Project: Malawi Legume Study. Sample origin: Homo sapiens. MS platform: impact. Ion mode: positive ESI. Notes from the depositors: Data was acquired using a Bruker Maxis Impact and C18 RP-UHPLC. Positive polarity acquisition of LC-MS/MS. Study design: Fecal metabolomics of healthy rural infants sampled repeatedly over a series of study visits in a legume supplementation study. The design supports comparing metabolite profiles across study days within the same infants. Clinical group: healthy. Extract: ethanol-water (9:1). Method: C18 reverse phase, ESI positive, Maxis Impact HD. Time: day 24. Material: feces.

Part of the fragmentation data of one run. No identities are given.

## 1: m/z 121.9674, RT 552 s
80.0460 106
98.9437 68
121.9651 999

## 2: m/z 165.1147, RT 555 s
82.0248 61
83.0581 237
84.0524 84
122.0806 63
123.0892 74
124.0863 999
125.0922 105
126.0886 76
142.9637 55
147.0897 82
148.0524 45
148.0841 169
165.1134 385

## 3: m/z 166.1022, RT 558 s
104.8746 42
109.0385 45
123.0934 61
124.0874 999
125.0759 162
125.0815 190
148.0875 125
149.0792 52
150.0659 94
151.0121 47

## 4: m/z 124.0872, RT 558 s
84.0584 7
124.0865 999

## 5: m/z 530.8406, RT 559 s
80.9461 82
82.9467 69
90.9782 243
101.0693 82
132.1496 63
156.0134 82
158.9648 139
184.8896 95
190.9006 195
191.8874 63
203.0492 63
210.9593 72
226.9479 999
227.9605 186
229.0076 63
233.0960 113
235.9651 72
268.8604 110
315.1582 66
330.1982 69
347.1081 82
349.1750 82
362.2385 63
366.9745 76
454.9485 88
472.2007 66
514.5416 85
528.8144 82

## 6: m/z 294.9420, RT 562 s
90.9768 659
107.9643 103
108.9852 77
158.9651 999
177.1313 63
182.8868 117
190.0225 67
193.0593 63
195.0563 80
195.9374 57
226.8689 87
226.9472 73
227.9592 90
228.8707 67
237.1099 73
239.0788 77
239.1196 60
251.1195 83
254.0536 70
254.0997 67
254.1411 57
254.9726 67
293.2752 57

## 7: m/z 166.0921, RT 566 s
84.0402 57
107.0602 43
124.0866 999
124.1548 68
125.0641 39
125.0839 128
148.0867 73
150.1008 57

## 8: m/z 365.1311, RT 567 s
90.9757 271
147.0136 59
156.1378 67
158.9693 403
172.1127 57
178.9527 77
184.8956 49
199.9907 52
211.0898 44
226.9493 49
227.9833 57
235.1321 116
238.0656 65
252.8741 83
254.1222 65
289.1411 44
295.8867 44
307.1748 54
318.8765 49
320.1169 70
322.9732 90
326.1117 59
363.1714 59
363.2170 85
365.1356 999

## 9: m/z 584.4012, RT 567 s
81.0298 150
100.1107 132
128.9546 144
137.0539 126
184.8776 179
215.1316 245
217.9572 161
226.9296 144
252.8872 191
255.1329 209
258.3167 144
284.2623 155
308.2819 144
311.1482 132
324.3245 203
341.2117 132
371.2501 150
393.9655 138
420.0298 144
457.8049 132
463.7743 132
464.1695 144
490.7845 203
515.3147 179
582.3621 592
582.8613 150
582.8970 299
584.3944 999

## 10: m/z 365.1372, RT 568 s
90.9768 796
129.0683 219
139.0726 162
140.0644 317
153.0523 162
158.9661 999
197.0885 252
221.0835 146
226.9541 658
237.1023 187
250.1022 162
265.1352 195
284.9779 244
294.9775 138
307.2520 154
315.1329 227
346.1621 187
347.1699 219
348.3540 195
363.0087 187
363.2103 179

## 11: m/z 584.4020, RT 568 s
80.9498 345
101.0564 308
144.9959 370
166.0589 419
184.8880 308
216.0300 395
223.0918 296
234.1719 555
243.1430 284
248.2469 419
248.8697 321
263.9566 308
271.0991 308
273.0804 407
293.1893 518
331.9394 321
338.0972 333
369.1165 407
450.0076 321
496.0131 321
517.3947 321
534.8694 333
538.8739 333
556.7187 321
580.8733 395
581.3284 333
582.3649 999
582.8775 654

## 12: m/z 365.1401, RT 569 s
90.9767 788
158.9619 903
173.1255 442
195.0613 365
200.0577 346
207.1030 307
223.1695 538
226.9532 999
235.9627 576
263.1102 346
296.8927 384
298.9911 365
299.0832 442
305.1652 307
309.1139 423
363.2509 384
363.2766 365

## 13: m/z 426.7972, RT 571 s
80.9490 44
90.9235 90
90.9766 999
135.0074 42
158.9633 125
165.0901 40
166.1226 52
168.0298 44
195.1384 46
216.9280 40
226.9551 155
237.1258 84
255.1291 56
258.8965 73
301.0056 52
310.8340 73
325.1093 48
358.9503 44
360.0652 44
360.7387 56
363.2192 48
367.1643 40
378.9122 40
424.4869 65
424.9969 61
425.2060 121
425.2365 84
425.2734 73

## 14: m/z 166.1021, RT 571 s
83.0601 65
84.0436 79
95.1341 45
109.0781 55
120.0855 45
123.0906 33
124.0869 999
125.0811 76
149.0722 34

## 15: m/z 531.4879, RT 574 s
90.9762 180
129.9873 44
158.9675 32
190.9026 28
195.9691 36
218.9229 36
224.0503 31
226.9524 639
228.1507 27
231.0251 31
258.0072 28
269.0358 27
294.9432 41
298.9727 40
317.9695 28
319.0719 34
325.1195 37
326.8875 29
359.1385 34
398.3042 29
420.7945 40
445.9919 29
460.9330 34
485.2725 27
491.0045 38
505.2404 27
529.3700 56
531.4863 999

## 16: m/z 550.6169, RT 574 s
80.9492 260
86.9254 133
158.9601 173
159.9771 139
184.8918 133
198.0620 144
199.9996 133
218.9156 139
233.0397 196
235.9654 208
239.0862 150
243.9423 462
257.9908 133
276.9427 150
281.0514 185
296.3062 121
298.3467 999
299.3521 635
311.9257 127
312.0370 139
330.9837 127
336.8083 156
339.0017 139
413.1573 139
434.2822 121
483.0240 167
529.5414 185
548.3243 150

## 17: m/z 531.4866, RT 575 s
87.9789 25
90.9755 38
131.0420 11
143.1073 11
158.9652 71
185.8894 13
190.0226 17
190.9063 12
190.9329 13
195.9671 13
226.9507 251
227.9583 11
235.9635 12
268.1223 11
269.1206 11
329.1181 13
331.1506 11
362.9921 15
393.8306 11
395.1664 13
464.0773 10
465.0265 11
474.9879 17
491.0421 13
525.4525 11
529.2458 16
529.3649 18
531.4877 999

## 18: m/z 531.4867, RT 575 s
80.9456 22
90.9761 34
101.0564 10
107.9700 15
140.0459 10
156.0177 10
158.9636 58
164.0861 11
199.0035 8
209.1101 8
226.9520 207
256.9576 11
300.8980 13
304.9800 12
314.8652 8
326.8951 9
328.9960 13
340.9877 14
364.9611 10
392.8260 10
404.9854 8
417.9211 8
435.7946 12
448.9147 8
487.8170 9
528.4127 10
529.3939 8
531.4871 999

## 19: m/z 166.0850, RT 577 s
82.0263 31
83.0592 70
84.0428 51
84.9806 46
121.0826 51
124.0867 999
125.0810 86
148.0854 73
149.0924 29
150.0715 65

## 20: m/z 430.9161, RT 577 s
80.9481 107
90.9763 409
147.0119 50
158.9625 228
159.9416 66
167.0750 36
190.0196 42
222.9836 38
226.8729 42
226.9221 133
226.9491 999
227.9521 72
229.8354 36
244.9765 38
255.1210 48
257.0695 48
294.9366 42
295.8709 40
295.8939 48
302.0553 42
304.9912 38
361.1707 42
361.2433 56
362.9948 40
364.8764 40
428.2325 62
428.3173 38
429.2933 290

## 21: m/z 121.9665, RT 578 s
121.9664 999
122.0618 62
122.0924 362

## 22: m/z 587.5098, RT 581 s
81.0321 88
90.9760 83
140.1040 83
158.9655 127
175.1498 83
195.9774 77
200.9547 66
216.9249 151
226.9479 297
251.0902 66
255.1573 118
284.9002 102
285.9392 72
292.2613 77
294.9496 80
301.0667 77
331.2505 102
352.9265 69
353.0370 85
417.7056 85
470.6967 72
527.4297 72
543.4577 94
584.4596 69
585.3526 91
585.4066 94
585.4862 129
587.5120 999

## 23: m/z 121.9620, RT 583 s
82.0638 999

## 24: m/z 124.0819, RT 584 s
83.0604 999
105.9534 191

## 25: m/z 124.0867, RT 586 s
83.0592 11
124.0864 999

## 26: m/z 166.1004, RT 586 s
83.0610 55
84.0463 55
97.0744 55
120.9732 37
122.0433 77
123.8968 65
124.0556 58
124.0870 726
125.0697 69
125.0920 148
136.0933 37
148.0839 116
166.0985 999

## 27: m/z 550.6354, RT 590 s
80.9448 10
87.0460 12
91.9822 11
115.9615 9
135.0011 9
148.9348 11
213.0524 13
213.0782 10
216.9284 17
220.0667 10
226.9333 10
226.9549 10
243.9413 14
244.1674 14
244.9852 11
266.9663 12
297.3413 13
297.8982 20
298.3470 64
299.3454 13
311.1895 11
325.1586 17
334.9811 11
366.9099 11
493.9943 10
532.8608 10
547.9556 10
550.6287 999

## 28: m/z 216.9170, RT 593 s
80.9478 999
90.9738 364
99.0679 130
126.9760 130
133.9163 117
144.9872 185
160.0910 130
175.1085 148
177.1224 197

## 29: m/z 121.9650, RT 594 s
86.3150 43
121.9654 999

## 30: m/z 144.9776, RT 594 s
121.9654 999
123.9673 56
131.9605 100

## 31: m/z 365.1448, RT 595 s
90.9757 775
123.0353 141
151.0960 135
158.9639 999
170.0323 193
184.8900 193
226.9476 968
227.9528 151
231.0617 109
231.9882 125
233.9385 161
247.1286 94
252.8795 109
276.8577 104
300.1689 88
363.1598 99
363.2122 109
363.2378 115

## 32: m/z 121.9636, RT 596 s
120.9876 46
121.0637 52
121.9647 999
122.0708 95
122.0977 451

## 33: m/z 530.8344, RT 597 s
87.9793 43
90.9749 199
133.0860 51
150.9944 60
158.9629 262
160.9648 42
162.0548 47
176.9767 43
226.9515 999
227.8631 47
227.8968 40
256.9667 40
258.9977 43
267.9894 52
293.0473 49
300.9495 52
326.8920 51
333.1136 65
337.1549 51
350.3470 81
357.8651 52
362.9217 81
363.8571 47
364.9147 54
397.1621 40
405.9833 51
527.8632 45
530.8334 45

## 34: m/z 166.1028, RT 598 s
84.0443 57
123.0628 67
123.0894 51
124.0878 999
125.0711 229
125.0906 110
136.1206 51
148.0715 54

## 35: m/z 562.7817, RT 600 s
80.9465 93
90.9770 360
158.9633 263
175.0333 77
226.9511 999
233.0316 77
295.9008 90
299.2792 93
310.3013 73
322.2552 73
326.8768 127
335.0420 80
336.8116 97
362.9289 90
398.9632 103
399.2502 107
415.2083 73
446.8440 77
515.3293 117
530.3479 73
559.3761 403
559.5257 526
559.7648 87
559.8785 120
560.3921 230
560.5304 376
560.9584 73
561.2471 140

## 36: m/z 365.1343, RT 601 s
80.9455 88
90.9766 529
123.0432 81
149.1008 64
158.9400 69
158.9638 300
161.0149 62
163.0017 50
177.0849 50
179.0674 43
184.8466 55
226.9221 48
226.9498 615
227.9621 67
236.9965 50
282.9539 38
295.1141 45
295.7209 64
296.1470 41
298.9146 45
299.1628 57
303.1562 38
322.9608 48
325.0581 45
342.9944 43
363.2084 100
363.2515 41
365.1393 999

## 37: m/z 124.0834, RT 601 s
82.0653 6
83.0609 22
107.0620 8
115.9598 5
124.0868 999

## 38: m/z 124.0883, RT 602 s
83.0611 22
84.0493 7
124.0865 999

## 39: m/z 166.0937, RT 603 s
84.0431 79
121.0793 43
124.0852 999
125.0726 227
137.0686 56
138.1049 51
148.0799 76

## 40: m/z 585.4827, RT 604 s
140.0680 221
163.0030 133
179.0303 123
188.9722 143
190.9172 143
190.9996 123
195.9305 133
215.0668 138
226.9524 231
272.8920 187
283.0268 251
311.9778 148
339.1436 153
352.9005 256
365.1261 143
423.9295 172
445.0122 133
468.8415 128
494.8829 290
542.2041 133
568.1688 128
580.2720 157
582.3704 871
582.8741 532
583.1755 128
583.3334 172
583.8972 251
585.4777 999

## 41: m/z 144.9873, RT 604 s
103.9548 22
121.9654 999
123.9630 41
131.9610 121

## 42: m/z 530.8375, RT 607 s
90.9782 219
107.9634 51
148.0087 44
158.9612 141
168.0413 46
190.9668 44
200.9566 42
218.8710 62
226.9504 999
233.7932 46
241.9540 48
252.8762 46
258.0174 75
294.9338 46
313.1641 59
326.8828 107
362.9436 51
424.9788 51
462.0632 53
462.9510 57
465.0149 50
474.2100 51
484.9613 46
490.9873 50
497.5718 53
518.0335 73
527.8482 68
529.2771 50

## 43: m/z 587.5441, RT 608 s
158.9617 115
197.1155 46
216.9253 60
217.9238 77
229.9268 50
247.0486 44
263.9490 40
264.9866 79
283.2715 50
328.9461 67
352.8099 40
369.9863 58
419.0711 44
440.9146 56
452.0303 42
489.9893 48
494.9027 148
496.8333 42
499.9577 44
509.9326 42
524.9592 46
575.6259 44
584.5035 389
585.2285 48
585.4609 87
585.5019 302
585.5869 44
587.5502 999

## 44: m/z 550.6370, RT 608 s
90.9752 15
130.9643 10
149.1256 11
170.0384 11
185.9521 12
190.9673 14
195.9595 10
211.0411 10
216.9009 12
216.9211 18
226.1311 19
226.9446 15
227.9545 10
270.1693 10
298.3487 101
299.3468 15
312.3523 15
358.9631 14
384.0497 11
389.1396 11
399.9347 11
416.9623 10
492.5817 11
530.3312 11
536.9215 10
547.3876 11
549.0366 12
550.6302 999

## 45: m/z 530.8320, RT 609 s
90.9761 277
107.9647 48
148.0104 78
158.9653 331
167.0094 53
190.0516 61
195.9576 38
226.9501 999
227.9613 124
298.9709 68
311.9332 41
326.9030 46
352.8878 48
359.0417 41
362.9327 43
393.0207 40
394.2624 65
396.9332 43
397.0666 38
397.2122 46
411.0642 46
433.9748 41
450.9562 50
465.1659 53
474.9635 43
528.4281 46
529.2659 58
529.3307 45

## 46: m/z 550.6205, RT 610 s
81.0274 10
90.9756 17
177.0121 9
181.9451 12
195.9703 13
200.9550 8
207.9680 9
226.9478 34
230.9200 8
249.1097 8
298.3444 27
314.2641 13
319.0270 7
331.9308 7
343.1976 13
345.0701 10
348.9957 8
379.9160 10
399.8782 7
412.9216 8
413.1895 8
436.9218 11
460.8740 7
483.2117 8
505.0201 9
511.0000 10
547.2852 11
550.6284 999

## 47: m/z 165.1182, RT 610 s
107.0610 61
108.0626 67
123.0978 109
124.0542 83
124.0860 999
125.0778 198
138.0892 57
148.0880 137

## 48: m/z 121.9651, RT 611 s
103.9570 69
121.9660 999

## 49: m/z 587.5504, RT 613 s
90.9758 190
158.9650 56
170.0861 85
195.9706 107
197.1213 63
209.0794 97
213.9712 63
216.9176 134
217.9290 68
286.9679 61
291.1169 78
298.9173 58
309.9608 63
326.9468 66
348.9889 80
350.9478 70
358.2115 75
368.9515 58
371.1613 97
380.8957 56
384.9583 56
420.7880 68
523.0052 56
535.0090 80
576.0117 85
584.3925 134
584.8972 92
587.5507 999

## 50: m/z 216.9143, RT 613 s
80.9496 999
90.9761 883
149.0188 202
158.0764 191
158.9622 298
175.0927 266
215.1264 489

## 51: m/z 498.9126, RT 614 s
90.9749 230
101.0607 53
158.9630 388
175.0342 61
183.0668 73
207.9585 58
223.0059 51
226.9505 999
228.9479 53
237.1126 90
263.1643 56
303.1200 49
354.0538 75
357.7188 63
362.9285 194
364.9669 95
365.1397 70
384.0237 56
393.0209 49
431.9238 61
432.8836 82
435.1605 53
470.1149 61
496.3428 87
497.0073 49
497.1837 61
497.2702 68
497.3813 51
